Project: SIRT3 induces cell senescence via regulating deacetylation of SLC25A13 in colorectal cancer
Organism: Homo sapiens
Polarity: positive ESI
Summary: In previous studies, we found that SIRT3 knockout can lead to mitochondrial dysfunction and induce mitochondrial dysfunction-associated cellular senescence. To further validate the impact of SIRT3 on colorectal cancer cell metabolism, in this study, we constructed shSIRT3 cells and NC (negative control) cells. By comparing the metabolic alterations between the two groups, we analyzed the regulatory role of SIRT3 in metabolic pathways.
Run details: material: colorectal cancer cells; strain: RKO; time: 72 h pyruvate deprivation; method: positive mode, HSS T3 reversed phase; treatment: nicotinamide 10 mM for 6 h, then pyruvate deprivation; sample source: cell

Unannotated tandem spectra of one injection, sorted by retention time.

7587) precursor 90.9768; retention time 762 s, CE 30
90.9770 [100.0%] 73.0844 [63.4%] 71.0349 [51.5%] 65.0389 [81.5%] 62.9824 [67.2%]

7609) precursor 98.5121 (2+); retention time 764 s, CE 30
169.8649 [11.4%] 148.9845 [11.8%] 138.5242 [10.9%] 137.2706 [11.1%] 131.2445 [11.5%] 100.0759 [29.5%] 96.8424 [26.2%] 90.7928 [15.4%] 81.0701 [100.0%] 79.0545 [16.8%] 71.0825 [12.4%] 70.6099 [12.4%] 70.0656 [27.4%] 69.1530 [58.7%] 59.5553 [10.4%] 56.4477 [11.7%] 56.0501 [12.0%] 55.0548 [15.5%]

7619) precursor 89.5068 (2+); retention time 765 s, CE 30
131.9736 [11.2%] 113.9634 [15.8%] 87.0043 [15.1%] 72.0812 [100.0%] 72.0448 [46.1%] 69.9354 [5.1%] 55.0547 [10.0%]

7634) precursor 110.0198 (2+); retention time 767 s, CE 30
131.9737 [14.0%] 113.9635 [23.3%] 98.5121 [24.4%] 97.0097 [7.8%] 96.0094 [16.4%] 88.0044 [8.3%] 87.5057 [4.4%] 87.0043 [100.0%] 77.9991 [9.0%]

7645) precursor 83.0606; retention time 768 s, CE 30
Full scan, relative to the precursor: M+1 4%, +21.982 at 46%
83.0607 [100.0%] 64.7045 [1.0%] 56.0501 [17.8%] 51.6302 [1.1%]

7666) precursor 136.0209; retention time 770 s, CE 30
136.0210 [100.0%] 121.0884 [17.1%] 67.0547 [4.3%]

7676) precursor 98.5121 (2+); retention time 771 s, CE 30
190.9381 [5.3%] 132.6803 [4.4%] 100.0757 [56.0%] 96.8429 [7.1%] 91.5760 [4.5%] 90.0288 [5.0%] 82.0289 [4.8%] 81.0702 [100.0%] 81.0451 [5.4%] 79.0548 [32.5%] 72.0448 [8.1%] 71.0607 [9.9%] 70.0656 [42.7%] 69.1531 [20.5%] 58.0657 [6.5%] 58.0295 [7.8%] 57.0453 [32.8%] 57.0340 [6.8%] 56.0501 [6.6%] 55.0547 [10.3%] 55.0179 [4.9%] 54.0343 [7.8%] 52.2028 [4.0%] 51.7931 [4.8%]

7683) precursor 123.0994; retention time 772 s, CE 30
123.0997 [100.0%] 83.0606 [22.3%] 56.0394 [1.7%]

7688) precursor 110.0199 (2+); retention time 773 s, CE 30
131.9738 [13.1%] 113.9635 [22.7%] 98.5121 [22.3%] 97.0096 [9.8%] 96.0094 [18.8%] 88.0044 [8.6%] 87.5057 [5.6%] 87.0043 [100.0%] 77.9991 [7.4%]

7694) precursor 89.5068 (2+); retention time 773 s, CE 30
113.9637 [7.6%] 87.0042 [7.3%] 72.0812 [100.0%] 72.0449 [39.8%] 70.0655 [6.7%] 55.0548 [7.2%]

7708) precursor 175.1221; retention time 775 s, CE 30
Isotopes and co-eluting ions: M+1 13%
175.1223 [100.0%] 146.0832 [3.2%]

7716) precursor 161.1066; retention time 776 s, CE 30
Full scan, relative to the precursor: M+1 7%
161.1067 [100.0%] 146.0831 [1.9%]

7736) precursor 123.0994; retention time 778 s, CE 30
123.0996 [100.0%] 83.0607 [23.1%] 82.0656 [2.4%] 70.0960 [2.5%]

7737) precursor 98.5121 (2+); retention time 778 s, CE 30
180.4207 [6.0%] 170.8588 [5.6%] 166.8870 [5.6%] 139.5363 [5.0%] 111.7938 [5.8%] 100.0758 [72.8%] 96.8407 [28.6%] 82.0291 [6.4%] 81.0701 [100.0%] 81.0453 [5.7%] 79.0544 [23.9%] 72.0447 [10.6%] 71.0608 [8.8%] 70.0656 [42.5%] 68.6428 [5.9%] 67.9373 [54.8%] 67.9334 [12.7%] 58.0292 [12.8%] 57.0452 [27.5%] 56.6871 [4.7%] 56.0499 [8.2%] 55.0547 [9.5%] 54.0341 [7.2%]

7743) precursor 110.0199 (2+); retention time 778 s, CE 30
131.9738 [13.4%] 113.9635 [23.9%] 98.5121 [25.7%] 97.0096 [8.3%] 96.0094 [17.7%] 88.0045 [9.6%] 87.0043 [100.0%] 77.9990 [10.7%]

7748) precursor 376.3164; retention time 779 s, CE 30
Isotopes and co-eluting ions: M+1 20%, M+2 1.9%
376.3169 [100.0%] 166.0855 [0.7%] 120.0804 [0.7%]

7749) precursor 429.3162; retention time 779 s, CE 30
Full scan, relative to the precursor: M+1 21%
429.3168 [100.0%] 261.1300 [0.6%]

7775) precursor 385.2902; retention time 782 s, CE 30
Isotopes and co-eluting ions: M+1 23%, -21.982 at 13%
385.2906 [100.0%] 368.2578 [0.5%] 340.3011 [1.9%] 299.2736 [0.8%] 268.2971 [0.8%] 97.1013 [0.6%] 93.0699 [0.5%] 90.0375 [0.9%] 84.0809 [0.6%] 79.0545 [0.5%] 69.0702 [0.5%] 67.0548 [0.7%]

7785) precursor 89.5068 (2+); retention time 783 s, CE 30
131.9734 [5.0%] 113.9637 [6.7%] 87.0044 [7.1%] 72.0812 [100.0%] 72.0448 [44.2%] 70.0656 [6.5%] 55.0548 [8.5%]

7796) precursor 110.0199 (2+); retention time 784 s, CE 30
131.9738 [14.2%] 113.9635 [24.7%] 98.5121 [24.7%] 97.0097 [8.3%] 96.0094 [18.1%] 88.0044 [10.7%] 87.5059 [5.5%] 87.0043 [100.0%] 77.9990 [9.6%] 67.7215 [4.1%]

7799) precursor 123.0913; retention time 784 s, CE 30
123.0913 [100.0%] 83.0608 [17.9%] 80.0499 [1.8%] 60.9801 [1.7%]

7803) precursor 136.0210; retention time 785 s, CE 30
136.0211 [100.0%] 121.0884 [18.7%] 107.0730 [3.7%] 67.0548 [5.1%]

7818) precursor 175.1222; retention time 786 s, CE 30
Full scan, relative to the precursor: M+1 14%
175.1223 [100.0%] 146.0832 [3.3%]

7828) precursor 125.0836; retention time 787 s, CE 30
107.3275 [23.4%] 96.8427 [83.6%] 91.5384 [23.2%] 84.0638 [24.0%] 83.0607 [28.8%] 77.5505 [20.2%] 75.6671 [22.3%] 71.2838 [19.9%] 68.3745 [70.0%] 68.3705 [100.0%]

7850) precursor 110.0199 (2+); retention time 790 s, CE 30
131.9738 [14.6%] 113.9636 [24.8%] 98.5121 [21.6%] 97.0097 [8.2%] 96.0095 [19.0%] 88.0044 [9.2%] 87.5059 [4.8%] 87.0043 [100.0%] 77.9991 [7.9%]

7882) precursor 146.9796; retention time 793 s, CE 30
132.0677 [64.5%] 123.9640 [100.0%] 79.0546 [64.7%]

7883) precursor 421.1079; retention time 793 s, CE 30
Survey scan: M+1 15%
421.1089 [100.0%] 376.2561 [0.6%] 375.1078 [1.0%] 349.0991 [1.7%] 341.2646 [0.6%] 305.1103 [0.8%] 305.0620 [0.7%] 157.0466 [1.2%] 89.0598 [0.6%]

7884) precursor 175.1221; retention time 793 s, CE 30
175.1223 [100.0%] 146.0832 [3.3%]

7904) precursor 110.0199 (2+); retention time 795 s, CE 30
131.9738 [15.4%] 113.9635 [26.3%] 98.5121 [25.3%] 97.0096 [4.9%] 96.0094 [19.0%] 89.5069 [4.1%] 88.0044 [6.0%] 87.5058 [5.9%] 87.0043 [100.0%] 77.9991 [8.2%]

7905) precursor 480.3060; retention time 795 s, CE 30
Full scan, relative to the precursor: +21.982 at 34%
462.2972 [5.9%] 421.2903 [70.3%] 340.2911 [18.2%] 339.2878 [100.0%] 308.2934 [10.3%] 155.0097 [6.5%] 95.0857 [5.6%] 83.0859 [5.7%] 81.0702 [4.8%] 69.0704 [6.7%] 62.0606 [25.2%]

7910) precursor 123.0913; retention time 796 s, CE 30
123.0913 [100.0%] 83.0607 [18.8%] 82.0654 [1.9%] 80.0497 [2.1%]

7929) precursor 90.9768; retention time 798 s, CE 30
90.9769 [60.4%] 73.0845 [100.0%] 65.0389 [85.5%] 62.9821 [57.9%]

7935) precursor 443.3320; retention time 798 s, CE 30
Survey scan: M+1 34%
443.3326 [100.0%] 261.1301 [0.6%]

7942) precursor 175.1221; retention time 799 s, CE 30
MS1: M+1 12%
175.1223 [100.0%] 146.0831 [3.6%]

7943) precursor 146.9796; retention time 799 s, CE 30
132.0677 [92.2%] 123.9642 [98.5%] 106.0649 [57.6%] 79.0544 [100.0%] 67.9441 [89.8%]

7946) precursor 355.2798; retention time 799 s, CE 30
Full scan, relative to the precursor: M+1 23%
355.2801 [100.0%] 184.0726 [0.6%] 81.0701 [0.5%]

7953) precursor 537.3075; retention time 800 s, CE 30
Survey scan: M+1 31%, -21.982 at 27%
537.3082 [100.0%] 59.7014 [4.4%] 59.6980 [1.9%]

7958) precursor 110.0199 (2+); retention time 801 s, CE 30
131.9738 [15.3%] 113.9636 [22.8%] 98.5121 [25.4%] 97.0097 [5.3%] 96.0095 [17.9%] 88.0044 [4.8%] 87.5060 [5.5%] 87.0043 [100.0%] 77.9990 [8.2%]

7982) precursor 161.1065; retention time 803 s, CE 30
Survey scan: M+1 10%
161.1067 [100.0%] 146.0831 [2.0%]

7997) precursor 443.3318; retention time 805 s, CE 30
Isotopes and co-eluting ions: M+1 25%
443.4612 [0.6%] 443.3325 [100.0%] 443.2039 [1.1%]
